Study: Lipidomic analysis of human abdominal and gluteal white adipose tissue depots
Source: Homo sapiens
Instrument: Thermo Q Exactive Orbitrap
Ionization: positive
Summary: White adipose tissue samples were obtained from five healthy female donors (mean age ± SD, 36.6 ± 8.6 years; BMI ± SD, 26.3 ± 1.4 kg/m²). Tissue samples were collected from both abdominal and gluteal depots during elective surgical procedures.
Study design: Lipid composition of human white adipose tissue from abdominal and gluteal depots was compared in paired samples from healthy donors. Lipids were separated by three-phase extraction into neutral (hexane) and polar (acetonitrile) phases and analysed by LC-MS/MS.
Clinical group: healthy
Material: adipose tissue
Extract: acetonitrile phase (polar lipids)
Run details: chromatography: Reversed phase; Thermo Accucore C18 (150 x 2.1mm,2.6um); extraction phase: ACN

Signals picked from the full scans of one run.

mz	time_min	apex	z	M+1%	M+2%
271.1539	27.84	4.6e4	-	-	-
283.8403	27.84	4.5e4	-	-	-
698.5942	27.89	6.8e4	-	-	-
402.3585	27.89	6.2e4	-	-	-
281.2117	27.89	5.1e4	-	-	-
891.7859	27.89	5.1e4	-	-	-
305.1731	27.89	4.5e4	-	-	-
372.3201	27.93	2.2e5	-	-	-
448.3513	27.93	8.7e4	-	-	-
291.8721	27.93	7.4e4	-	-	-
485.8063	27.93	5.5e4	-	-	-
803.5446	27.93	5.5e4	-	-	-
679.3679	27.93	5.2e4	-	-	-
565.8198	27.98	7.4e4	-	-	-
395.2784	27.98	4.8e4	-	-	-
280.2358	27.98	4.5e4	-	-	-
309.2278	28.02	1.8e5	-	-	-
400.8284	28.02	1.4e5	-	-	-
311.2951	28.02	7.0e4	-	-	-
855.7429	28.02	6.5e4	-	-	-
303.2900	28.02	6.0e4	-	-	-
670.5633	28.02	5.8e4	-	-	-
553.7936	28.02	5.1e4	-	-	-
906.7757	28.06	5.2e4	-	-	-
267.1210	28.06	4.8e4	-	-	-
396.3679	28.11	2.0e5	-	-	-
283.1525	28.11	5.2e4	-	-	-
334.8375	28.15	6.1e4	-	-	-
460.2936	28.15	5.0e4	-	-	-
665.4620	28.20	8.1e4	-	-	-
460.7838	28.20	4.8e4	-	-	-
548.3472	28.20	4.2e4	-	-	-
407.2799	28.24	5.5e4	-	-	-
329.3613	28.24	5.3e4	-	-	-
341.2690	28.24	4.1e4	-	-	-
470.8130	28.28	1.3e5	-	-	-
267.2325	28.28	5.6e4	-	-	-
513.4204	28.33	1.0e5	-	-	-
336.2387	28.33	6.4e4	-	-	-
670.5632	28.33	5.4e4	-	-	-
464.8954	28.33	5.2e4	-	-	-
761.2221	28.37	5.9e4	-	-	-
518.3706	28.37	5.0e4	-	-	-
415.2124	28.37	5.0e4	-	-	-
436.8594	28.37	4.7e4	-	-	-
324.2174	28.37	4.7e4	-	-	-
516.3914	28.37	4.3e4	-	-	-
285.2987	28.46	9.1e4	-	-	-
263.0821	28.50	8.7e4	-	-	-
357.2043	28.50	5.6e4	-	-	-
367.2469	28.50	5.5e4	-	-	-
304.2490	28.50	5.0e4	-	-	-
255.2324	28.55	1.4e5	-	-	-
391.3416	28.55	5.1e4	-	-	-
344.8664	28.59	1.7e5	-	-	-
279.1806	28.59	9.6e4	-	-	-
684.6143	28.59	5.5e4	-	-	-
392.9375	28.59	5.1e4	-	-	-
356.3893	28.64	6.4e4	-	-	-
255.1961	28.64	6.1e4	-	-	-
481.2855	28.64	5.4e4	-	-	-
693.8386	28.64	4.6e4	-	-	-
447.2794	28.68	3.1e5	-	-	-
363.1722	28.68	6.7e4	-	-	-
504.3212	28.68	6.6e4	-	-	-
585.4778	28.68	6.0e4	-	-	-
502.4114	28.68	4.4e4	-	-	-
618.3499	28.73	2.4e5	-	-	-
495.8350	28.73	1.2e5	-	-	-
311.2952	28.73	5.4e4	-	-	-
342.8694	28.77	2.4e5	-	-	-
867.7845	28.77	9.2e4	-	-	-
270.3161	28.77	7.5e4	-	-	-
774.2751	28.77	4.8e4	-	-	-
388.3431	28.81	1.1e5	-	-	-
301.9009	28.81	9.2e4	-	-	-
288.2540	28.81	9.1e4	-	-	-
260.9495	28.81	8.0e4	-	-	-
325.2377	28.81	5.8e4	-	-	-
862.7516	28.81	5.1e4	-	-	-
425.3664	28.86	1.2e5	-	-	-
332.9999	28.86	6.2e4	-	-	-
264.8532	28.86	5.0e4	-	-	-
381.3415	28.86	4.7e4	-	-	-
670.5633	28.90	7.6e4	-	-	-
269.1369	28.90	6.2e4	-	-	-
874.5170	28.90	4.9e4	-	-	-
267.1210	28.90	4.7e4	-	-	-
563.8228	28.95	1.3e5	-	-	-
497.8321	28.95	8.6e4	-	-	-
283.1525	28.95	5.8e4	-	-	-
660.2921	28.95	5.3e4	-	-	-
324.2175	28.95	4.9e4	-	-	-
251.1260	28.95	4.7e4	-	-	-
284.9619	28.99	3.0e5	-	-	-
391.3419	28.99	6.3e4	-	-	-
699.5977	28.99	5.3e4	-	-	-
265.1805	29.08	1.2e5	-	-	-
263.2376	29.08	8.9e4	-	-	-
638.3101	29.08	7.6e4	-	-	-
335.2565	29.08	7.3e4	-	-	-
643.8361	29.08	6.2e4	-	-	-
267.2324	29.08	6.1e4	-	-	-
593.5994	29.08	6.0e4	-	-	-
613.1842	29.08	5.5e4	-	-	-
270.3161	29.08	5.3e4	-	-	-
679.3681	29.08	4.6e4	-	-	-
419.2480	29.12	2.6e5	-	-	-
268.2124	29.12	1.1e5	-	-	-
274.8819	29.12	1.0e5	-	-	-
592.5426	29.17	9.7e4	-	-	-
325.2929	29.17	6.2e4	-	-	-
311.2952	29.17	5.0e4	-	-	-
370.2957	29.21	7.0e4	-	-	-
409.3730	29.21	6.5e4	-	-	-
341.0943	29.26	7.1e4	-	-	-
427.2461	29.26	5.8e4	-	-	-
464.8955	29.26	5.2e4	-	-	-
252.0507	29.30	9.1e4	-	-	-
629.5558	29.34	5.7e4	-	-	-
357.2043	29.34	5.7e4	-	-	-
265.1423	29.34	5.4e4	-	-	-
553.3913	29.34	5.0e4	-	-	-
313.1629	29.34	4.6e4	-	-	-
376.2702	29.39	1.3e5	-	-	-
606.7883	29.39	1.2e5	-	-	-
660.2918	29.39	7.4e4	-	-	-
263.1648	29.39	5.9e4	-	-	-
460.2934	29.39	5.1e4	-	-	-
413.2385	29.39	4.8e4	-	-	-
553.4607	29.43	1.6e5	-	-	-
550.5114	29.43	5.9e4	-	-	-
481.2851	29.43	5.7e4	-	-	-
305.1730	29.43	5.6e4	-	-	-
464.3751	29.43	5.0e4	-	-	-
341.2685	29.43	4.9e4	-	-	-
604.7913	29.48	1.2e5	-	-	-
836.7349	29.48	9.9e4	-	-	-
414.8507	29.48	6.6e4	-	-	-
550.4176	29.48	4.6e4	-	-	-
404.8223	29.48	4.6e4	-	-	-
672.7788	29.52	1.0e5	-	-	-
893.8008	29.52	8.8e4	-	-	-
890.7825	29.52	8.5e4	-	-	-
849.7745	29.52	7.2e4	-	-	-
325.2002	29.52	5.9e4	-	-	-
684.6143	29.52	5.5e4	-	-	-
1042.8022	29.52	5.4e4	-	-	-
456.3180	29.52	5.2e4	-	-	-
794.7249	29.52	5.0e4	-	-	-
478.9283	29.56	8.8e4	-	-	-
295.2125	29.56	7.5e4	-	-	-
701.7951	29.56	6.4e4	-	-	-
698.5945	29.56	6.1e4	-	-	-
383.3163	29.56	5.6e4	-	-	-
833.2433	29.56	5.2e4	-	-	-
293.1966	29.61	1.4e5	-	-	-
408.9176	29.61	6.0e4	-	-	-
537.3961	29.61	6.0e4	-	-	-
409.2723	29.61	5.6e4	-	-	-
906.7762	29.61	5.5e4	-	-	-
774.2749	29.61	5.4e4	-	-	-
711.8238	29.61	5.1e4	-	-	-
363.2535	29.65	1.3e5	-	-	-
337.2165	29.65	8.1e4	-	-	-
280.1631	29.70	2.5e5	-	-	-
253.1805	29.70	1.1e5	-	-	-
536.1669	29.74	1.5e5	-	-	-
371.1019	29.74	9.7e4	-	-	-
285.2430	29.74	8.8e4	-	-	-
740.7663	29.74	8.2e4	-	-	-
298.2462	29.74	6.8e4	-	-	-
270.2148	29.74	6.4e4	-	-	-
304.2488	29.74	4.6e4	-	-	-
261.0774	29.79	1.7e5	-	-	-
835.7725	29.79	7.0e4	-	-	-
336.2388	29.79	6.7e4	-	-	-
261.1492	29.79	6.4e4	-	-	-
341.2329	29.79	6.3e4	-	-	-
411.1730	29.83	1.4e5	-	-	-
536.8037	29.83	1.2e5	-	-	-
541.4517	29.83	8.1e4	-	-	-
894.8113	29.83	6.5e4	-	-	-
699.5975	29.83	5.9e4	-	-	-
601.5243	29.83	5.6e4	-	-	-
334.8375	29.83	5.3e4	-	-	-
646.3812	29.87	3.1e5	-	-	-
761.2217	29.87	6.8e4	-	-	-
303.2900	29.87	6.2e4	-	-	-
862.7511	29.87	6.0e4	-	-	-
675.4159	29.87	6.0e4	-	-	-
711.8238	29.87	5.7e4	-	-	-
923.8153	29.92	6.3e4	-	-	-
283.1528	29.92	5.4e4	-	-	-
551.5043	29.96	1.1e5	-	-	-
488.3595	29.96	7.9e4	-	-	-
688.5225	29.96	7.8e4	-	-	-
335.2213	29.96	7.1e4	-	-	-
409.2574	29.96	5.7e4	-	-	-
476.9049	29.96	5.6e4	-	-	-
